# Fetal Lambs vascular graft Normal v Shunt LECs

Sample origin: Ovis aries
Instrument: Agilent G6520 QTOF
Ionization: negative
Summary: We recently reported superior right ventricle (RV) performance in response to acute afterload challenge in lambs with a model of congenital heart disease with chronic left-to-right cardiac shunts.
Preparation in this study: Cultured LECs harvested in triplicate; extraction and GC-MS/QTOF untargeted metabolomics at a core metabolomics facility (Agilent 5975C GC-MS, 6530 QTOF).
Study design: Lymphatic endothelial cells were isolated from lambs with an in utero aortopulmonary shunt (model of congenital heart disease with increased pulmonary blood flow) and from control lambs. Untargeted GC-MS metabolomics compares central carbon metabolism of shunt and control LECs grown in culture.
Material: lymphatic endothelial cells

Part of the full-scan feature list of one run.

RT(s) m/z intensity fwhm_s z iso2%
461 855.979 1.2e3 166 - -
461 252.902 1.1e3 12 - -
461 204.910 8.6e2 37 - -
462 243.968 1.6e3 53 - -
462 192.883 1.4e3 78 - -
462 278.942 1.4e3 9 - -
462 544.969 8.1e2 13 - -
463 171.102 1.6e3 10 - -
463 218.925 1.5e3 62 - -
463 406.865 1.1e3 32 - -
463 161.007 1.0e3 9 - -
463 361.010 9.8e2 12 - -
464 180.996 1.2e3 9 - -
464 235.179 1.0e3 14 - -
465 445.197 1.1e3 8 - -
465 432.903 8.0e2 27 - -
466 264.156 1.2e3 14 - -
466 422.844 1.2e3 34 - -
466 297.244 8.8e2 12 - -
467 186.965 1.4e3 21 - -
467 396.216 9.3e2 25 - -
467 1032.982 9.1e2 138 - -
468 174.953 1.2e3 16 - -
468 160.916 8.3e2 63 - -
469 319.230 1.6e3 39 - -
469 807.990 8.9e2 16 - -
469 250.020 8.9e2 16 - -
470 121.029 1.4e3 11 - -
470 165.004 1.3e3 7 - -
470 164.002 1.2e3 12 - -
471 203.019 1.4e3 10 - -
471 130.992 1.3e3 48 - -
471 241.973 1.2e3 34 - -
471 544.960 1.0e3 17 - -
471 277.204 9.3e2 9 - -
471 482.943 8.7e2 7 - -
471 350.848 8.3e2 4 - -
472 202.987 1.6e3 10 - -
472 706.994 1.6e3 179 - -
472 177.043 9.4e2 12 - -
472 185.154 9.4e2 19 - -
472 226.954 8.7e2 53 - -
472 156.952 8.7e2 30 - -
472 174.960 8.0e2 6 - -
473 223.021 9.3e2 23 - -
474 440.852 9.9e2 54 - -
474 293.189 9.3e2 22 - -
474 271.081 8.6e2 11 - -
474 189.002 8.6e2 25 - -
475 342.959 1.0e3 8 - -
475 297.242 8.3e2 12 - -
476 436.863 1.3e3 11 - -
476 278.946 1.1e3 26 - -
476 448.885 8.2e2 9 - -
477 171.102 1.1e3 17 - -
477 396.843 8.4e2 18 - -
478 247.059 1.4e3 39 - -
478 424.837 1.3e3 83 - -
478 361.004 9.6e2 13 - -
478 482.935 9.3e2 7 - -
478 418.882 8.0e2 7 - -
479 402.976 9.1e2 64 - -
481 177.038 1.1e3 11 - -
482 181.003 9.7e2 17 - -
482 176.929 8.0e2 11 - -
483 269.245 9.7e2 50 - -
483 235.181 9.7e2 33 - -
484 254.901 1.6e3 74 - -
484 129.090 1.1e3 6 - -
484 436.867 1.0e3 7 - -
484 444.948 9.6e2 11 - -
485 196.881 1.0e3 9 - -
485 277.204 1.0e3 17 - -
485 339.200 9.6e2 11 - -
485 342.959 8.8e2 38 - -
485 253.029 8.2e2 9 - -
485 396.220 8.1e2 16 - -
486 264.928 8.4e2 24 - -
486 330.980 8.3e2 57 - -
486 286.973 8.0e2 9 - -
487 228.160 1.6e3 13 - -
487 158.919 9.9e2 22 - -
487 396.214 8.6e2 9 - -
488 484.941 8.6e2 14 - -
489 199.169 1.6e3 85 - -
489 232.925 1.4e3 34 - -
489 305.215 1.4e3 8 - -
489 323.010 1.3e3 37 - -
489 209.005 1.1e3 53 - -
489 196.877 9.1e2 19 - -
489 174.956 8.4e2 18 - -
491 130.991 1.2e3 27 - -
491 256.896 8.6e2 10 - -
492 230.989 1.4e3 5 - -
493 305.220 1.3e3 5 - -
493 202.029 1.1e3 28 - -
493 412.840 1.0e3 6 - -
493 984.996 9.5e2 78 - -
494 187.004 1.6e3 7 - -
494 194.986 1.1e3 24 - -
